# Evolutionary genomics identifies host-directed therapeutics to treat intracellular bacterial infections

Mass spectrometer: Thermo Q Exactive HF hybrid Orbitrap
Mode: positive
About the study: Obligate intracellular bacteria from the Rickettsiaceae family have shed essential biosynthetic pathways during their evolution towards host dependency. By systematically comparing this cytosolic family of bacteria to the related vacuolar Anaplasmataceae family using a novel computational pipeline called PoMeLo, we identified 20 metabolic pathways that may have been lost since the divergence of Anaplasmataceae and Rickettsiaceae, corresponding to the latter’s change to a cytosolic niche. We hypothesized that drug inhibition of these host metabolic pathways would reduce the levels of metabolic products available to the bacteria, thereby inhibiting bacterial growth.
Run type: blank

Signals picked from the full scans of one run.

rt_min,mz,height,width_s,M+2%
1.90,98.9714,8.8e4,3,-
1.91,362.8953,6.1e5,12,-
1.91,335.8765,5.5e5,17,-
1.91,130.1514,4.4e5,4,-
1.91,388.2538,3.5e5,4,-
1.91,182.9774,3.4e5,8,-
1.91,639.8176,2.3e5,8,-
1.91,144.9887,2.3e5,8,-
1.91,262.2374,1.9e5,11,-
1.91,178.1074,1.2e5,34,-
1.91,105.0706,9.0e4,3,-
1.92,217.9858,3.4e5,26,-
1.92,205.9685,3.1e5,14,-
1.92,318.9039,1.5e5,16,-
1.92,155.1542,1.3e5,9,-
1.92,160.9727,1.0e5,9,-
1.92,360.9000,9.8e4,4,-
1.92,114.9564,8.5e4,9,-
1.92,212.1361,8.0e4,5,-
1.92,196.1185,1.1e5,10,-
1.92,157.0058,1.0e5,4,-
1.92,236.0736,8.2e4,4,-
1.93,77.0390,3.9e5,12,-
1.93,99.0137,2.4e5,4,-
1.93,214.0697,1.5e5,6,-
1.93,156.9535,1.3e5,16,-
1.94,113.0167,1.1e5,5,-
1.94,342.9247,8.6e4,3,-
1.95,325.8477,1.2e5,19,-
1.95,223.0538,9.2e4,5,-
1.95,200.2005,8.5e4,5,-
1.95,536.1650,8.0e4,5,-
1.95,182.1902,8.2e5,17,-
1.95,110.5218,6.1e5,6,-
1.95,432.2801,3.4e5,2,-
1.95,196.1787,2.4e5,6,-
1.95,208.1540,1.5e5,22,-
1.95,403.9221,1.3e5,10,-
1.95,225.0147,1.3e5,8,-
1.95,169.9976,1.1e5,4,-
1.95,216.1957,9.2e4,4,-
1.95,317.9040,9.2e4,2,-
1.95,213.0869,7.6e4,4,-
1.97,92.0369,2.2e5,53,-
1.97,307.8994,9.2e4,4,-
1.97,232.1136,8.6e4,19,-
1.97,108.5175,9.6e4,5,-
1.97,156.1383,7.4e4,5,-
1.98,190.1227,7.9e4,4,-
1.99,214.1015,5.1e5,8,-
1.99,214.0335,1.8e5,25,-
1.99,87.0552,1.1e5,10,-
1.99,184.9330,1.0e5,17,-
1.99,76.0393,8.8e4,17,-
2.00,83.0604,1.3e6,5,-
2.00,61.0398,1.1e6,3,-
2.00,86.0964,3.7e5,103,-
2.00,196.1800,2.5e5,8,-
2.00,112.9560,2.1e5,14,-
2.00,144.9888,1.8e5,12,-
2.01,131.9617,8.6e4,17,-
2.01,209.9457,8.3e4,7,-
2.01,214.1087,1.5e5,13,-
2.01,111.5217,1.4e5,3,-
2.02,214.1480,1.7e5,22,-
2.02,160.0968,1.3e5,7,-
2.02,111.0553,8.1e4,3,-
2.03,99.0137,2.0e5,3,-
2.03,476.3064,1.4e5,5,-
2.03,90.0084,1.1e5,9,-
2.03,155.9936,1.0e5,10,-
2.03,169.9976,8.9e4,5,-
2.04,123.0552,1.1e6,69,-
2.04,520.3321,1.2e5,5,-
2.04,355.9329,1.0e5,4,-
2.04,298.1859,8.5e4,9,-
2.04,74.0977,8.3e4,5,-
2.04,341.9346,7.8e4,3,-
2.05,198.1277,1.5e5,7,-
2.05,276.1189,1.0e5,3,-
2.06,255.0111,3.9e5,5,-
2.06,182.9774,2.6e5,9,-
2.06,179.1278,8.7e4,16,-
2.06,112.9668,8.3e4,11,-
2.06,163.9648,8.1e4,7,-
2.06,296.0376,4.2e5,5,-
2.06,199.9862,1.2e5,6,-
2.06,536.1650,1.0e5,8,-
2.06,395.8930,7.8e4,6,-
2.07,99.0136,2.9e5,3,-
2.07,190.1226,8.4e4,2,-
2.08,172.1525,1.3e5,29,-
2.08,196.1530,9.7e4,4,-
2.08,182.9698,9.4e4,5,-
2.08,108.0443,8.5e4,9,-
2.09,212.1181,1.3e5,17,-
2.09,417.9315,1.3e5,5,-
2.09,235.1688,8.1e4,11,-
2.09,88.5091,7.8e4,4,-
2.10,182.9755,2.8e5,16,-
2.10,242.0109,2.6e5,7,-
2.10,99.0136,1.9e5,3,-
2.10,144.9753,1.3e5,3,-
2.10,382.9620,1.3e5,5,-
2.10,197.1673,1.3e5,17,-
2.10,182.9982,1.2e5,6,-
2.10,199.9637,1.2e5,9,-
2.10,247.2459,1.2e5,6,-
2.10,327.8453,1.2e5,8,-
2.10,96.9612,9.9e4,19,-
2.10,157.9520,9.7e4,10,-
2.10,210.1484,8.1e4,7,-
2.10,110.5218,5.2e5,4,-
2.10,196.2200,1.1e5,39,-
2.10,252.1805,1.0e5,14,-
2.10,131.5335,9.8e4,3,-
2.10,193.1588,9.0e4,5,-
2.10,221.9937,8.8e4,17,-
2.10,232.1908,7.7e4,6,-
2.10,194.1176,7.7e4,7,-
2.11,83.0603,1.1e6,5,-
2.11,142.9589,2.6e5,5,-
2.11,218.1535,1.2e5,14,-
2.11,249.1850,1.1e5,13,-
2.11,235.1537,1.0e5,14,-
2.11,144.1382,8.8e4,14,-
2.11,275.8888,8.5e4,12,-
2.11,564.3584,8.2e4,5,-
2.12,77.0390,3.1e5,5,-
2.12,214.1014,4.6e5,5,-
2.12,146.0812,7.9e4,5,-
2.13,317.9038,9.3e4,12,-
2.15,246.2426,6.3e5,19,-
2.15,110.5218,3.9e5,3,-
2.15,111.5219,1.5e5,8,-
2.15,113.1072,1.1e5,5,-
2.15,112.5195,7.6e4,5,-
2.16,84.0808,1.0e6,16,-
2.16,143.0814,2.6e5,17,-
2.16,169.9975,8.6e4,7,-
2.16,98.0964,7.7e4,8,-
2.16,333.8924,7.5e4,6,-
2.16,361.8984,7.4e4,2,-
2.17,614.7979,7.6e4,9,-
2.17,214.0800,5.3e5,15,-
2.18,214.0737,2.4e5,24,-
2.19,202.2165,1.3e5,21,-
2.19,147.9772,1.0e5,2,-
2.19,134.0811,5.5e5,16,-
2.19,106.0862,2.9e5,17,-
2.19,128.9710,9.4e4,7,-
2.20,110.5218,4.5e5,2,-
2.20,99.0137,1.7e5,4,-
2.20,144.9750,1.2e5,3,-
2.20,110.0600,8.0e4,6,-
2.21,223.0536,1.3e5,13,-
2.21,184.9330,1.2e5,2,-
2.21,234.1335,9.1e4,14,-
2.21,196.2194,8.6e4,15,-
2.21,164.1362,1.7e5,33,-
2.21,100.9322,1.3e5,2,-
2.21,148.0967,1.1e5,17,-
2.21,152.1070,8.2e4,17,-
2.22,108.5175,8.5e4,10,-
2.23,110.5218,3.8e5,4,-
2.23,212.1359,8.8e4,9,-
2.23,371.3156,7.7e4,12,-
2.23,61.0398,1.2e6,15,-
2.23,98.0600,9.1e4,8,-
2.24,77.0390,3.0e5,10,-
2.25,99.0137,2.0e5,9,-
2.25,331.9158,1.2e5,11,-
2.26,197.1667,9.4e4,3,-
2.26,214.1489,1.4e5,2,-
2.27,114.9670,7.9e4,8,-
2.28,83.0604,1.3e6,5,-
2.28,182.9974,1.1e5,13,-
2.28,158.9722,1.1e5,20,-
2.28,213.0869,1.0e5,15,-
2.28,84.0808,7.7e5,3,-
2.28,180.1018,1.3e5,12,-
2.28,174.1489,1.1e5,11,-
2.28,206.0666,9.3e4,14,-
2.29,326.9198,4.2e5,17,-
2.29,182.9774,2.8e5,6,-
2.29,285.8933,2.0e5,14,-
2.30,214.1452,1.8e5,12,-
2.30,116.9719,1.2e5,14,-
2.30,61.0398,1.2e6,16,-
2.30,160.0228,1.1e5,9,-
2.30,295.8705,1.0e5,12,-
2.31,359.8184,2.4e5,15,-
2.31,277.8600,1.9e5,11,-
2.31,310.8549,1.9e5,14,-
2.31,170.0963,1.6e5,2,-
2.31,246.8625,1.4e5,13,-
2.31,196.0167,1.2e5,6,-
2.31,171.9593,1.1e5,31,-
2.31,196.2202,1.0e5,25,-
2.31,184.0177,8.0e4,9,-
2.32,72.9371,2.5e5,31,-
2.32,354.7686,1.0e5,10,-
2.32,60.0558,8.5e4,8,-
2.32,305.8990,5.4e5,24,-
2.32,225.0146,1.2e5,13,-
2.32,183.0300,1.2e5,12,-
2.33,214.1085,1.7e5,5,-
2.33,435.8153,7.8e4,3,-
2.34,84.0808,8.9e5,3,-
2.34,214.1009,5.6e5,13,-
2.34,110.5218,3.8e5,5,-
2.34,77.0390,3.0e5,3,-
2.34,214.0315,1.9e5,14,-
2.34,144.9885,9.6e4,6,-
2.34,115.9640,8.9e4,11,-
2.34,183.0005,8.6e4,13,-
2.35,182.9946,3.1e5,31,-
2.35,329.9180,2.8e5,16,-
2.35,128.0706,1.7e5,10,-
2.35,209.9458,1.5e5,10,-
2.35,100.9323,1.5e5,10,-
2.35,395.7952,1.4e5,10,-
2.35,184.0580,1.3e5,10,-
2.35,397.7931,1.3e5,4,-
2.35,196.1188,9.6e4,34,-
2.35,357.2358,9.3e4,4,-
2.35,72.0557,8.8e4,33,-
2.35,214.9863,7.7e4,5,-
2.35,318.8863,9.5e5,17,44
2.35,330.9155,6.0e5,22,-
2.35,182.9758,3.2e5,17,-
2.35,308.8575,2.6e5,14,-
2.35,327.9182,2.3e5,16,-
2.35,332.9106,2.1e5,19,-
2.35,407.8231,1.6e5,7,-
2.35,182.9390,1.1e5,19,-
2.35,355.8760,1.1e5,16,-
2.35,413.7614,8.3e4,10,-
2.35,111.5214,8.1e4,7,-
2.35,279.8576,8.0e4,5,-
2.36,307.8996,1.5e5,10,-
2.36,190.9669,1.4e5,23,-
2.36,286.8917,1.2e5,15,-
2.36,288.8911,1.0e5,17,-
2.36,214.0693,9.9e4,6,-
2.36,234.2064,9.2e4,12,-
2.37,289.8894,2.8e5,16,-
2.37,316.8911,1.6e5,11,-
2.37,322.8831,1.2e5,22,-
2.37,302.9157,1.1e5,13,-
2.37,127.9676,8.3e4,17,-
2.37,146.9836,7.6e4,2,-
2.38,99.0134,1.5e5,2,-
2.39,214.0700,1.5e5,4,-
2.39,405.8237,1.5e5,14,-
2.40,146.0811,9.2e4,13,-
2.40,298.1859,7.8e4,16,-
2.41,317.8896,8.2e4,15,-
2.41,156.9906,8.2e4,9,-
2.41,303.9037,8.1e4,15,-
2.41,312.8534,7.8e4,9,-
2.41,182.9967,1.7e5,4,-
2.41,197.1668,1.1e5,10,-
2.42,142.9911,3.3e5,21,-
2.42,184.9890,2.1e5,4,-
2.42,231.1215,1.2e5,6,-
2.42,433.8189,1.1e5,3,-
2.42,148.1120,8.1e4,16,-
2.43,110.5218,4.0e5,6,-
2.43,99.0136,1.7e5,3,-
2.43,100.9323,1.0e5,11,-
2.44,214.1473,1.8e5,21,-
2.44,98.0600,8.0e4,7,-
2.44,502.8813,1.1e5,7,-
2.44,213.1599,8.1e4,10,-
2.45,379.2484,8.9e4,5,-
2.45,214.0690,8.2e4,2,-
2.45,114.0913,1.2e6,14,-
2.45,197.1676,1.1e5,12,-
2.45,196.1837,1.1e5,7,-
2.45,217.9797,8.7e4,14,-
2.45,160.9727,8.6e4,26,-
2.45,384.3468,8.5e4,19,-
2.45,214.9729,8.4e4,7,-
2.46,183.9848,2.6e5,1,-
2.46,172.0967,8.2e4,15,-
2.47,83.0603,1.2e6,6,-
2.47,132.1019,5.8e5,49,-
2.47,196.1610,2.1e5,2,-
2.47,193.1587,1.0e5,27,-
2.47,103.0753,8.8e4,37,-
2.47,111.5219,8.5e4,5,-
2.48,77.0390,2.8e5,2,-
2.49,84.0808,9.5e5,4,-
2.50,214.1005,4.7e5,9,-
2.50,214.0298,1.5e5,6,-
2.50,77.0390,2.7e5,3,-
2.50,196.1832,1.0e5,7,-
2.51,142.9618,2.7e5,10,-
2.51,274.9926,7.5e4,11,-
2.52,285.0214,1.9e5,14,-
2.52,276.1187,1.1e5,16,-
2.52,190.1226,9.5e4,5,-
2.52,326.0480,1.2e5,16,-
2.52,281.0457,1.1e5,10,-
2.52,179.1278,8.3e4,18,-
2.54,110.5218,2.9e5,6,-
2.54,214.0702,1.6e5,7,-
2.54,214.1118,1.2e5,7,-
2.55,196.1610,1.8e5,9,-
2.56,99.0137,1.4e5,9,-
2.56,141.9523,1.0e5,5,-
2.56,155.1066,8.3e4,7,-
2.57,214.0737,1.9e5,16,-
2.57,77.0390,3.1e5,4,-
2.57,214.0297,1.5e5,6,-
2.57,214.1443,1.4e5,4,-
2.57,137.9984,9.0e4,22,-
2.59,116.0706,9.0e5,84,-
2.59,425.9726,4.1e5,39,-
2.59,161.0920,2.1e5,14,-
2.59,144.1382,2.1e5,19,-
2.59,136.1120,1.8e5,14,-
2.59,266.1383,7.8e4,4,-
2.59,194.1176,7.5e4,2,-
2.59,218.2114,2.7e5,16,-
2.59,182.9981,8.8e4,12,-
2.60,142.9911,2.5e5,36,-
2.61,536.1648,8.0e4,15,-
2.61,212.1644,7.4e4,9,-
2.62,214.1011,4.3e5,7,-
2.62,77.0390,3.0e5,7,-
2.63,84.0808,9.8e5,9,-
2.63,174.1851,3.5e5,17,-
2.63,190.1225,1.0e5,15,-
2.63,228.2320,1.0e5,13,-
2.63,187.1439,4.0e5,13,-
2.63,182.9762,2.0e5,17,-
2.64,116.0818,3.5e5,61,-
2.64,423.2744,7.6e4,3,-
2.65,197.1678,8.4e4,3,-
2.65,182.9396,7.7e4,25,-
2.65,200.2005,9.0e4,49,-
2.66,300.8971,7.6e4,18,-
2.67,142.9616,2.5e5,14,-
2.67,328.8918,8.0e4,14,-
2.68,136.1049,7.5e4,3,-
2.69,83.0603,1.3e6,5,-
2.69,62.0368,1.2e5,9,-
2.69,196.1550,1.1e5,12,-
2.70,182.9945,1.9e5,14,-
2.70,150.1276,1.6e5,12,-
2.70,111.5218,7.8e4,10,-
2.70,274.1217,1.5e5,14,-
2.70,150.9356,1.3e5,13,-
2.71,183.9848,2.2e5,19,-
2.72,99.0136,9.8e4,3,-
2.72,331.8953,9.6e4,24,-
2.72,214.1010,4.8e5,19,-
2.74,340.0748,3.6e5,14,-
2.74,90.0549,3.0e5,40,-
2.74,372.0896,1.1e5,7,-
2.74,197.1671,1.1e5,4,-
2.74,189.9667,1.0e5,9,-
2.74,205.9867,8.1e4,11,-
2.74,173.9961,8.1e4,11,-
2.74,84.0808,1.1e6,26,-
2.74,178.9747,1.4e5,14,-
2.74,158.0964,7.6e4,29,-
2.75,102.0661,1.1e5,10,-
2.76,83.0603,1.3e6,5,-
2.76,160.9643,8.5e5,13,-
2.76,193.9589,4.8e5,14,-
2.76,89.5067,3.5e5,21,-
2.76,232.9883,2.8e5,12,-
2.76,299.0483,2.5e5,14,-
2.76,333.9303,2.2e5,8,-
2.76,199.9955,2.1e5,10,-
2.76,155.9854,1.7e5,7,-
2.76,203.9912,1.6e5,9,-
2.76,99.0134,1.3e5,4,-
2.76,243.0172,1.3e5,5,-
2.76,218.9810,1.1e5,7,-
2.76,196.2185,8.3e4,6,-
2.76,333.0637,7.6e4,11,-
2.77,331.0632,4.5e5,12,-
2.77,182.9772,1.8e5,6,-
2.77,234.9856,9.9e4,12,-
2.77,405.9151,9.4e4,31,-
2.77,183.0095,8.1e4,17,-
2.77,194.9798,7.9e4,10,-
2.77,328.0112,7.4e4,5,-
2.78,122.0964,5.2e5,69,-
2.78,184.9890,1.3e5,7,-
2.78,196.1188,1.0e5,22,-
2.78,374.0903,8.0e4,8,-
2.79,335.9306,1.5e5,11,-
2.79,225.0146,7.6e4,10,-
2.79,114.0913,1.1e6,19,-
2.79,197.1669,1.0e5,4,-
